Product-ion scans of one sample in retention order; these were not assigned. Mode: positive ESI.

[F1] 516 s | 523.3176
m/z,Intensity
523.3164,100
283.2632,37
284.2661,8
339.2200,1

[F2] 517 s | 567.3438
m/z,Intensity
567.3430,100
283.2642,46
284.2695,15
311.2941,7
312.2933,4

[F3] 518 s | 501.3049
m/z,Intensity
501.3040,100
283.2634,46
284.2676,14
285.2679,2
95.0864,2
498.7966,2
89.0616,1
375.1982,1

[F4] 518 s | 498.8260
m/z,Intensity
283.2625,100
284.2666,12
495.5706,6
133.0870,5
155.0706,4
166.0980,3
99.0450,3

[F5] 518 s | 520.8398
m/z,Intensity
283.2632,100
284.2657,22

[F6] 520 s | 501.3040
m/z,Intensity
501.3035,100
283.2643,59
284.2664,14

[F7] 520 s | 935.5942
m/z,Intensity
935.5933,100
283.2645,5
284.2651,3
356.1064,1
932.6300,1
285.2661,1
933.6472,1
848.5411,1

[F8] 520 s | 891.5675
m/z,Intensity
891.5662,100
283.2634,4
284.2665,3
283.0198,1

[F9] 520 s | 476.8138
m/z,Intensity
283.2635,100
284.2650,30

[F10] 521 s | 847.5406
m/z,Intensity
847.5407,100
283.2629,3
284.2694,2
311.2939,1
285.2684,1

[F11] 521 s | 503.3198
m/z,Intensity
503.3190,100
283.2635,46
501.2998,12
284.2658,12
501.8081,7
501.3744,6
333.1927,4

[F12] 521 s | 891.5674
m/z,Intensity
891.5663,100
283.2626,6
284.2673,3
283.0192,2
803.5178,1
631.5664,1
133.0869,1
887.5599,1
632.5725,1
888.5574,1

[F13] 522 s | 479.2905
m/z,Intensity
283.2647,100
284.2692,18
479.2965,14
95.0856,6

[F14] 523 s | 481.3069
m/z,Intensity
481.3079,100
283.2622,59
284.2653,5
479.2944,4
285.2682,4

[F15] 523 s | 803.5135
m/z,Intensity
803.5139,100
184.0723,3
226.0483,2
283.2651,2
311.2943,2
284.2673,1
577.5226,1
749.5134,1
766.4745,1

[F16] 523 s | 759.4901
m/z,Intensity
759.4880,100
184.0732,24
577.5210,3
311.2948,2
578.5236,1
185.0764,1
283.2639,1
284.2717,1

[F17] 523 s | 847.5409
m/z,Intensity
847.5411,100
283.2632,40
284.2674,8
133.0871,3
759.4868,3
311.2955,2
248.0314,2
285.2657,2
766.4651,2
788.4839,2
577.5198,1
603.5339,1
242.0199,1

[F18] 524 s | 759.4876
m/z,Intensity
759.4875,100
184.0733,55
577.5218,5
311.2965,3
185.0766,3

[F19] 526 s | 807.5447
m/z,Intensity
807.5454,100
283.2634,4
284.2672,3
804.5167,2
146.9820,2
184.0742,1
749.5129,1
803.5136,1
625.5178,1
311.2952,1
603.5346,1
805.5186,1
285.2695,1
206.0213,1

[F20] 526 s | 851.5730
m/z,Intensity
851.5718,100
283.2634,4
577.5197,4
284.2664,3
848.5466,3
277.0590,3
248.0302,2
821.5502,2
578.5204,2
847.5369,1
822.5398,1
263.0417,1
849.5583,1
133.0848,1
603.5423,1
285.2709,1
245.0354,1
184.0778,1

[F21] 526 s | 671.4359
m/z,Intensity
671.4346,100
577.5182,9
311.2910,6
283.2633,2
575.5010,2
578.5202,2
576.5128,2
123.1194,2
312.3026,1

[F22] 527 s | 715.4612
m/z,Intensity
715.4612,100
283.2633,22
577.5162,17
311.2960,16
578.5212,8
284.2690,5
312.2963,5
603.5394,4
89.0589,4
133.0874,3
664.6295,3
601.5256,3
109.1011,2
599.4985,2
678.4176,2
575.4991,2
573.4861,2

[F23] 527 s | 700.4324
m/z,Intensity
700.4293,100
603.5331,34
311.2948,32
283.2629,20
604.5376,14
312.2950,11
599.5057,9
184.0729,7
605.5503,6
265.2540,5
601.5315,5
339.2920,5
600.5057,4
95.0875,4
577.5256,4
575.5065,4
177.1125,4
284.2682,4
89.0607,3
133.0860,3
135.1180,3
697.4852,3
698.4998,2
123.1158,2
606.5517,2
109.0993,2
267.2678,2
155.0079,2

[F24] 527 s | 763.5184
m/z,Intensity
763.5185,100
184.0734,28
577.5175,3
283.2639,2
760.5835,2
284.2670,2
185.0767,2
760.4901,1
761.5886,1
311.2941,1
578.5217,1

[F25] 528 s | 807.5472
m/z,Intensity
807.5457,100
146.9813,6
184.0727,6
749.5147,5
804.5189,5
625.5247,4
603.5356,3
626.5235,3
284.2651,3
283.2648,3
206.0198,2
803.5207,2
604.5378,2
723.4968,2
750.5121,2
226.0441,1
805.5267,1
164.9917,1
744.4613,1
467.2511,1
285.2667,1
722.9515,1
627.5135,1
311.3027,1
578.5264,1
787.5776,1
579.5316,1
751.5140,1

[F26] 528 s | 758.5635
m/z,Intensity
184.0735,100
283.2635,87
284.2671,16
577.5212,10
133.0847,5
758.5630,4
185.0766,4
89.0618,3

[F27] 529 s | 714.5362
m/z,Intensity
283.2635,100
284.2667,20
133.0873,7
577.5189,5

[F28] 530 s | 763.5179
m/z,Intensity
184.0733,100
763.5188,52
760.5886,9
577.5205,8
185.0766,7
761.5921,6
578.5278,4

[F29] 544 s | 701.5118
m/z,Intensity
184.0733,100
603.5383,43
604.5409,20
605.5453,17
601.5157,12
339.2880,8
185.0763,7
265.2564,6
575.5058,6
600.5109,5
247.2409,5
149.1321,4
337.2717,4
606.5582,4
155.0106,4
602.5321,4

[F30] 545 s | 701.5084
m/z,Intensity
184.0740,100
603.5330,46
604.5409,19
265.2529,12
601.5164,11
605.5457,10
339.2929,10
155.0121,7
600.5069,6
109.1013,5
575.5064,5
95.0884,5
135.1180,5
185.0754,4
606.5497,4
247.2425,4
123.1142,4
81.0719,4
124.9989,4
149.1324,4
602.5178,3
266.2525,3

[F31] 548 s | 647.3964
m/z,Intensity
647.3987,100
311.2955,29
184.0725,5

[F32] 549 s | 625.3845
m/z,Intensity
622.0297,100
623.0329,26
540.0064,12
625.3865,7
558.0171,5
477.9897,5
393.9718,4

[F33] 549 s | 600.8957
m/z,Intensity
311.2957,100
312.2961,27
265.2515,8
111.1170,6

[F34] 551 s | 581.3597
m/z,Intensity
581.3595,100
311.2954,18
312.2979,5
435.2209,1
95.0872,1
89.0615,1

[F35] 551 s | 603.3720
m/z,Intensity
603.3705,100
311.2961,29
95.0854,9
265.2526,9
312.2988,8
149.1351,6

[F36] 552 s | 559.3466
m/z,Intensity
559.3467,100
311.2940,19
312.3007,4
133.0873,1

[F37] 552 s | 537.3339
m/z,Intensity
537.3331,100
311.2945,27
312.2976,6
89.0590,1

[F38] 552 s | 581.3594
m/z,Intensity
581.3573,100
311.2948,42
312.2970,6
558.0188,4

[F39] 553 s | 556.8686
m/z,Intensity
311.2948,100
312.2986,16
391.1998,7
313.2971,5

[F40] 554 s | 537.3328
m/z,Intensity
537.3332,100
311.2939,23
312.2976,5
99.0459,1
479.2452,1

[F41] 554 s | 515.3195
m/z,Intensity
515.3195,100
311.2953,30
312.2958,7
89.0622,2

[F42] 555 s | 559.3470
m/z,Intensity
311.2942,100
559.3466,97
312.2968,29

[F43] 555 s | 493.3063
m/z,Intensity
493.3061,100
311.2957,48
312.2979,15

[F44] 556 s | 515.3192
m/z,Intensity
515.3195,100
311.2938,32
312.2968,10
123.1176,3

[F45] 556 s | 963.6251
m/z,Intensity
963.6249,100
311.2954,5
312.2983,4
356.1024,2
357.1048,1
313.3038,1
959.6731,1

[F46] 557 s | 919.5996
m/z,Intensity
919.5977,100
311.2952,4
312.2975,3
313.3014,1

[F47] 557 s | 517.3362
m/z,Intensity
517.3348,100
311.2969,28
515.3192,13
312.3012,8
515.8215,7
479.2779,2

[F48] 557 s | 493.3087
m/z,Intensity
311.2940,100
493.3068,50
312.2983,31

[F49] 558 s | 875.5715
m/z,Intensity
875.5712,100
312.2965,3
311.2956,2
603.5358,2
277.0606,2
847.5649,1
299.0381,1
604.5398,1
313.3033,1
184.0733,1

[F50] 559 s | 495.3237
m/z,Intensity
495.3231,100
311.2913,23
493.3082,8
312.2998,7

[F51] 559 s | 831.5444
m/z,Intensity
831.5459,100
226.0473,12
603.5345,6
604.5400,4
128.0708,2
311.2953,2
312.2964,2
184.0733,2
828.5737,1
605.5463,1
829.5788,1
227.0494,1
265.2551,1

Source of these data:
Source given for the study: food metagenome
MS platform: maXis
Food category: food_source_complex
Method: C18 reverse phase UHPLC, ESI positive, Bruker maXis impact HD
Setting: solid material, frozen
Extract: ethanol-water (19:1)
Material: Rice_wild_100_cooked_NS_as_to_fat_added_in_cooking
Study: GFOP - Food - Beverage - Data set 1
MassIVE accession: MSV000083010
